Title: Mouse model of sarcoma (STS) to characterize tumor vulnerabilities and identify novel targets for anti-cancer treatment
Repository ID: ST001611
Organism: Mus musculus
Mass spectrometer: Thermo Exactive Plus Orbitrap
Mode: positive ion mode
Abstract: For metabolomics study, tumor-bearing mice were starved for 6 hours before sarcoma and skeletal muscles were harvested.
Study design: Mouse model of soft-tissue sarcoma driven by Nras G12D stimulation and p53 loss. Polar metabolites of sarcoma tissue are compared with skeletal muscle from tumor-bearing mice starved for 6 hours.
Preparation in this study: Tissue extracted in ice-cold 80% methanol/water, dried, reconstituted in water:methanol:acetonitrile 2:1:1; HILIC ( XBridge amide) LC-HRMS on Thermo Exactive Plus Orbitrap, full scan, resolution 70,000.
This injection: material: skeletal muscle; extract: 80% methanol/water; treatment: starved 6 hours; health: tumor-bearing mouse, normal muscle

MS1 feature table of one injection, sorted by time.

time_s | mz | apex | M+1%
87 | 375.215 | 1.7e5 | -
87 | 473.252 | 7.5e4 | -
87 | 457.278 | 6.8e4 | 22
87 | 215.126 | 4.8e4 | -
88 | 491.293 | 2.0e5 | 29
88 | 243.102 | 5.2e4 | 15
88 | 536.351 | 4.9e4 | 39
88 | 185.115 | 4.0e4 | -
88 | 323.059 | 3.2e4 | -
88 | 508.320 | 2.1e4 | -
88 | 231.100 | 1.9e4 | -
89 | 344.226 | 3.0e5 | 19
89 | 317.152 | 1.1e5 | 16
89 | 788.617 | 9.5e4 | 49
89 | 655.317 | 3.8e4 | 41
89 | 492.325 | 3.4e4 | -
89 | 349.181 | 3.3e4 | -
89 | 372.257 | 2.9e4 | -
89 | 475.298 | 2.8e4 | -
89 | 371.163 | 2.7e4 | -
89 | 335.166 | 2.6e4 | -
89 | 357.148 | 2.2e4 | -
91 | 330.211 | 2.1e5 | 17
91 | 358.242 | 1.7e5 | -
91 | 520.356 | 8.6e4 | 32
91 | 760.585 | 7.1e4 | 42
91 | 758.570 | 7.0e4 | 50
91 | 813.686 | 6.7e4 | 55
91 | 355.227 | 5.9e4 | 25
91 | 316.195 | 5.7e4 | 16
91 | 503.330 | 4.9e4 | -
91 | 782.571 | 3.9e4 | 52
91 | 786.602 | 2.9e4 | 46
91 | 548.388 | 2.9e4 | -
91 | 534.372 | 2.8e4 | -
91 | 399.212 | 2.4e4 | -
91 | 807.575 | 2.2e4 | -
91 | 506.341 | 2.0e4 | -
91 | 810.601 | 1.9e4 | -
92 | 136.941 | 2.8e4 | -
94 | 215.979 | 1.1e5 | 7
94 | 392.284 | 9.9e4 | -
94 | 364.252 | 9.4e4 | 19
94 | 390.268 | 9.1e4 | 23
94 | 388.252 | 5.8e4 | -
94 | 156.042 | 4.1e4 | -
94 | 884.545 | 3.0e4 | 68
94 | 202.017 | 2.0e4 | -
95 | 836.545 | 3.9e4 | 50
95 | 157.084 | 2.9e4 | -
95 | 663.455 | 2.9e4 | -
95 | 433.155 | 2.9e4 | -
97 | 165.051 | 6.6e4 | 11
97 | 788.545 | 3.5e4 | 48
97 | 838.560 | 2.3e4 | 52
97 | 282.011 | 2.2e4 | -
98 | 466.176 | 1.4e5 | 19
98 | 336.091 | 8.0e4 | 18
98 | 449.150 | 7.3e4 | -
98 | 268.999 | 3.4e4 | -
98 | 372.294 | 2.5e4 | -
99 | 451.166 | 8.3e4 | 20
99 | 104.993 | 6.4e4 | -
99 | 284.973 | 3.3e4 | -
99 | 151.097 | 2.3e4 | -
101 | 346.274 | 2.3e5 | 23
101 | 327.233 | 8.1e4 | -
101 | 140.069 | 7.7e4 | -
101 | 121.966 | 4.1e4 | -
101 | 447.348 | 2.8e4 | -
102 | 319.225 | 4.4e5 | -
102 | 321.241 | 2.7e5 | -
102 | 317.209 | 2.1e5 | -
102 | 297.243 | 1.9e5 | -
102 | 316.285 | 1.3e5 | -
102 | 344.317 | 1.2e5 | -
102 | 303.232 | 1.1e5 | -
102 | 302.918 | 8.9e4 | -
102 | 329.248 | 7.9e4 | -
102 | 239.165 | 7.6e4 | -
102 | 325.212 | 6.8e4 | -
102 | 564.358 | 4.5e4 | -
102 | 343.226 | 4.3e4 | -
102 | 111.067 | 3.2e4 | -
102 | 491.797 | 2.6e4 | -
103 | 398.242 | 4.1e5 | 22
103 | 259.191 | 4.0e5 | 15
103 | 281.173 | 3.0e5 | -
103 | 281.248 | 2.8e5 | 19
103 | 101.060 | 1.7e5 | -
103 | 330.949 | 1.6e5 | -
103 | 246.153 | 1.6e5 | -
103 | 271.227 | 1.5e5 | -
103 | 315.196 | 1.3e5 | -
103 | 293.211 | 1.3e5 | -
103 | 283.264 | 1.2e5 | -
103 | 422.180 | 1.2e5 | -
103 | 385.274 | 1.2e5 | 32
103 | 332.947 | 7.9e4 | -
103 | 253.217 | 7.9e4 | -
103 | 146.981 | 7.0e4 | -
103 | 305.248 | 5.6e4 | -
103 | 241.180 | 4.7e4 | -
103 | 323.259 | 4.0e4 | -
103 | 265.253 | 3.8e4 | -
104 | 337.274 | 4.0e5 | 18
104 | 430.202 | 3.0e5 | 25
104 | 394.147 | 3.0e5 | 28
104 | 512.244 | 2.9e5 | 34
104 | 331.957 | 2.4e5 | -
104 | 86.097 | 2.4e5 | -
104 | 751.512 | 2.2e5 | 47
104 | 129.055 | 2.1e5 | -
104 | 430.244 | 2.0e5 | -
104 | 155.155 | 1.8e5 | -
104 | 511.304 | 1.7e5 | -
104 | 330.116 | 1.4e5 | -
104 | 111.044 | 1.3e5 | -
104 | 446.218 | 1.3e5 | -
104 | 223.950 | 1.3e5 | -
104 | 74.071 | 1.0e5 | -
104 | 764.544 | 9.6e4 | -
104 | 250.120 | 9.6e4 | -
104 | 628.184 | 9.3e4 | -
104 | 333.955 | 8.9e4 | -
104 | 550.342 | 8.4e4 | -
104 | 327.009 | 8.3e4 | -
104 | 789.467 | 7.7e4 | -
104 | 313.144 | 7.3e4 | -
104 | 349.227 | 7.2e4 | -
104 | 557.288 | 7.0e4 | -
104 | 329.006 | 7.0e4 | -
104 | 493.293 | 6.6e4 | -
104 | 357.170 | 6.5e4 | -
104 | 211.133 | 6.5e4 | -
104 | 493.216 | 6.1e4 | -
104 | 790.560 | 6.1e4 | -
104 | 103.956 | 5.7e4 | -
104 | 361.274 | 5.5e4 | -
104 | 291.194 | 5.5e4 | -
104 | 449.349 | 5.1e4 | -
104 | 536.244 | 4.5e4 | -
104 | 249.185 | 4.2e4 | -
104 | 311.222 | 3.8e4 | -
106 | 414.216 | 4.8e5 | 16
106 | 384.254 | 4.5e5 | 25
106 | 722.501 | 4.2e5 | 45
106 | 237.112 | 3.1e5 | -
106 | 134.097 | 2.9e5 | -
106 | 452.322 | 2.3e5 | -
106 | 251.981 | 2.0e5 | -
106 | 279.160 | 1.9e5 | -
106 | 375.244 | 1.9e5 | -
106 | 489.229 | 1.7e5 | 43
106 | 335.212 | 1.6e5 | -
106 | 144.982 | 1.6e5 | -
106 | 359.988 | 1.6e5 | -
106 | 313.237 | 1.5e5 | -
106 | 354.286 | 1.5e5 | -
106 | 324.160 | 1.5e5 | -
106 | 294.207 | 1.4e5 | -
106 | 509.288 | 1.4e5 | -
106 | 286.980 | 1.3e5 | -
106 | 308.129 | 1.2e5 | -
106 | 506.255 | 1.2e5 | -
106 | 773.494 | 1.2e5 | 45
106 | 221.118 | 1.0e5 | -
106 | 267.186 | 9.8e4 | -
106 | 83.049 | 9.7e4 | -
106 | 575.504 | 9.5e4 | -
106 | 253.138 | 9.1e4 | -
106 | 358.311 | 8.9e4 | -
106 | 119.994 | 8.2e4 | -
106 | 357.215 | 7.8e4 | -
106 | 293.115 | 7.3e4 | -
106 | 223.064 | 7.0e4 | -
106 | 121.101 | 6.7e4 | -
106 | 98.320 | 6.7e4 | -
106 | 474.249 | 6.7e4 | -
106 | 205.086 | 6.2e4 | -
106 | 360.978 | 6.1e4 | -
106 | 303.926 | 5.8e4 | -
106 | 297.083 | 5.5e4 | -
106 | 331.168 | 5.4e4 | -
106 | 315.012 | 5.3e4 | -
106 | 161.096 | 4.6e4 | -
106 | 223.170 | 4.4e4 | -
107 | 270.186 | 4.4e5 | 26
107 | 295.181 | 3.3e5 | 20
107 | 218.154 | 2.3e5 | -
107 | 147.066 | 2.3e5 | -
107 | 249.113 | 2.2e5 | -
107 | 331.248 | 1.9e5 | -
107 | 312.233 | 1.5e5 | -
107 | 359.241 | 1.5e5 | -
107 | 310.181 | 1.3e5 | -
107 | 515.315 | 1.1e5 | -
107 | 199.076 | 1.1e5 | -
107 | 482.230 | 1.0e5 | -
107 | 253.980 | 9.7e4 | -
107 | 405.254 | 9.4e4 | -
107 | 311.164 | 9.2e4 | -
107 | 260.078 | 8.9e4 | -
107 | 188.126 | 8.4e4 | -
107 | 179.143 | 7.6e4 | -
107 | 157.101 | 7.5e4 | -
107 | 148.025 | 7.2e4 | -
107 | 619.284 | 5.4e4 | -
107 | 226.217 | 5.3e4 | -
107 | 505.270 | 5.2e4 | -
107 | 415.208 | 5.1e4 | -
107 | 437.165 | 4.9e4 | -
108 | 348.290 | 4.8e5 | 25
108 | 138.092 | 3.4e5 | -
108 | 286.238 | 3.0e5 | -
108 | 790.381 | 2.4e5 | 55
108 | 207.095 | 1.9e5 | -
108 | 706.470 | 1.9e5 | 44
108 | 213.091 | 1.7e5 | -
108 | 340.285 | 1.6e5 | -
108 | 132.081 | 1.5e5 | -
108 | 224.020 | 1.5e5 | -
108 | 611.370 | 1.4e5 | -
108 | 158.154 | 1.4e5 | -
108 | 304.264 | 1.3e5 | -
108 | 399.228 | 1.2e5 | -
108 | 733.421 | 1.2e5 | -
108 | 445.322 | 1.2e5 | -
108 | 328.155 | 1.2e5 | -
108 | 265.144 | 1.1e5 | -
108 | 358.981 | 1.1e5 | -
108 | 144.081 | 1.0e5 | -
108 | 600.449 | 9.9e4 | -
108 | 265.108 | 9.8e4 | -
108 | 435.169 | 9.7e4 | -
108 | 361.986 | 9.7e4 | -
108 | 314.248 | 9.2e4 | -
108 | 263.092 | 9.2e4 | -
108 | 201.112 | 8.9e4 | -
108 | 204.139 | 8.2e4 | -
108 | 96.794 | 8.1e4 | -
108 | 250.180 | 7.9e4 | -
108 | 222.149 | 7.8e4 | -
108 | 261.197 | 6.2e4 | -
108 | 216.139 | 6.1e4 | -
108 | 175.112 | 5.8e4 | -
108 | 466.234 | 5.8e4 | -
108 | 163.076 | 5.4e4 | -
108 | 127.039 | 5.4e4 | -
108 | 188.144 | 5.4e4 | -
108 | 107.049 | 5.2e4 | -
108 | 195.138 | 5.0e4 | -
108 | 79.054 | 3.9e4 | -
109 | 91.054 | 4.9e5 | -
109 | 233.111 | 4.9e5 | 13
109 | 173.111 | 3.8e5 | -
109 | 294.243 | 3.7e5 | 19
109 | 93.070 | 3.7e5 | -
109 | 208.134 | 3.3e5 | -
109 | 336.232 | 3.1e5 | 29
109 | 201.117 | 2.7e5 | -
109 | 166.112 | 2.5e5 | -
109 | 654.333 | 2.3e5 | 37
109 | 342.300 | 2.1e5 | -
109 | 118.065 | 2.1e5 | -
109 | 352.264 | 2.0e5 | 30
109 | 414.321 | 2.0e5 | -
109 | 312.254 | 1.9e5 | -
109 | 384.243 | 1.9e5 | -
109 | 328.249 | 1.9e5 | -
109 | 214.159 | 1.7e5 | -
109 | 276.233 | 1.6e5 | -
109 | 342.243 | 1.6e5 | -
109 | 147.095 | 1.4e5 | -
109 | 291.186 | 1.4e5 | -
109 | 258.207 | 1.3e5 | -
109 | 429.290 | 1.3e5 | -
109 | 300.993 | 1.3e5 | -
109 | 292.228 | 1.2e5 | -
109 | 314.269 | 1.2e5 | -
109 | 336.207 | 1.1e5 | -
109 | 103.054 | 1.1e5 | -
109 | 247.178 | 1.1e5 | -
109 | 200.201 | 1.1e5 | -
109 | 226.194 | 1.0e5 | -
109 | 118.069 | 1.0e5 | -
109 | 261.222 | 1.0e5 | -
109 | 95.086 | 9.8e4 | -
109 | 198.128 | 9.7e4 | -
109 | 376.321 | 9.0e4 | -
109 | 364.285 | 9.0e4 | -
109 | 637.305 | 8.8e4 | -
109 | 480.338 | 8.7e4 | -
109 | 200.118 | 8.5e4 | -
109 | 304.182 | 8.5e4 | -
109 | 252.233 | 8.4e4 | -
109 | 247.227 | 8.2e4 | -
109 | 239.031 | 8.0e4 | -
109 | 264.196 | 7.9e4 | -
109 | 175.125 | 7.8e4 | -
109 | 177.128 | 7.8e4 | -
109 | 240.196 | 7.2e4 | -
109 | 94.065 | 7.2e4 | -
109 | 290.212 | 7.0e4 | -
109 | 135.117 | 7.0e4 | -
109 | 137.060 | 6.5e4 | -
109 | 198.185 | 6.4e4 | -
109 | 359.212 | 6.2e4 | -
109 | 368.316 | 6.2e4 | -
109 | 188.123 | 6.1e4 | -
109 | 131.086 | 6.0e4 | -
109 | 172.170 | 5.9e4 | -
109 | 245.227 | 5.9e4 | -
109 | 310.238 | 5.9e4 | -
109 | 145.101 | 5.5e4 | -
109 | 216.175 | 5.5e4 | -
109 | 292.264 | 5.3e4 | -
110 | 272.259 | 4.6e5 | -
110 | 228.196 | 3.7e5 | -
110 | 345.233 | 3.2e5 | 22
110 | 228.232 | 3.1e5 | -
110 | 458.348 | 2.6e5 | 32
110 | 324.290 | 2.5e5 | -
110 | 455.172 | 2.4e5 | 29
110 | 446.316 | 2.2e5 | 43
110 | 502.374 | 2.2e5 | 31
110 | 178.112 | 2.1e5 | -
110 | 546.401 | 2.0e5 | 31
110 | 254.248 | 1.9e5 | -
110 | 200.144 | 1.8e5 | -
110 | 220.145 | 1.7e5 | -
110 | 426.301 | 1.7e5 | -
110 | 363.280 | 1.4e5 | -
110 | 590.427 | 1.3e5 | 35
110 | 86.006 | 1.3e5 | -
110 | 186.128 | 1.3e5 | -
110 | 237.149 | 1.2e5 | -
110 | 214.180 | 1.2e5 | -
110 | 339.232 | 1.1e5 | -
110 | 420.311 | 1.1e5 | -
110 | 270.243 | 1.0e5 | -
110 | 291.254 | 8.8e4 | -
110 | 242.212 | 8.1e4 | -
110 | 349.264 | 8.0e4 | -
110 | 361.228 | 7.2e4 | -
110 | 354.243 | 7.0e4 | -
110 | 417.336 | 6.8e4 | -
110 | 159.117 | 5.8e4 | -
110 | 246.149 | 5.7e4 | -
110 | 81.070 | 5.4e4 | -
110 | 123.117 | 4.8e4 | -
111 | 482.294 | 4.2e5 | -
111 | 387.280 | 4.1e5 | 34
111 | 193.131 | 3.9e5 | -
111 | 158.097 | 3.3e5 | -
111 | 215.096 | 3.1e5 | -
111 | 263.237 | 2.7e5 | -
111 | 336.327 | 2.4e5 | -
111 | 355.217 | 2.3e5 | -
111 | 217.101 | 2.0e5 | -
111 | 282.073 | 1.5e5 | -
111 | 219.175 | 1.4e5 | -
111 | 286.181 | 1.4e5 | -
111 | 109.101 | 1.4e5 | -
111 | 222.113 | 1.2e5 | -
111 | 294.280 | 1.2e5 | -
111 | 211.123 | 1.2e5 | -
111 | 238.121 | 1.1e5 | -
111 | 634.453 | 9.6e4 | -
111 | 133.080 | 9.3e4 | -
111 | 286.274 | 9.1e4 | -
111 | 387.311 | 8.0e4 | -
111 | 341.290 | 6.7e4 | -
113 | 89.071 | 2.4e5 | -
113 | 172.147 | 2.0e5 | -
113 | 321.262 | 1.7e5 | -
113 | 235.142 | 1.1e5 | -
113 | 347.222 | 1.1e5 | -
113 | 72.045 | 9.4e4 | -
113 | 324.084 | 9.1e4 | -
113 | 187.144 | 8.2e4 | -
113 | 510.261 | 5.5e4 | -
113 | 186.149 | 5.2e4 | -
113 | 355.285 | 4.9e4 | -
114 | 370.296 | 4.1e5 | 19
114 | 226.181 | 3.5e5 | -
114 | 599.391 | 3.1e5 | 38
114 | 364.191 | 2.9e5 | 30
114 | 244.191 | 1.8e5 | -
114 | 524.299 | 1.8e5 | -
114 | 570.283 | 1.7e5 | -
114 | 623.350 | 1.7e5 | 42
114 | 396.311 | 1.5e5 | -
114 | 526.315 | 1.5e5 | -
114 | 434.781 | 1.4e5 | -
114 | 119.064 | 1.4e5 | -
114 | 536.326 | 1.3e5 | -
114 | 478.263 | 1.2e5 | -
114 | 621.333 | 1.1e5 | -
114 | 536.267 | 1.1e5 | -
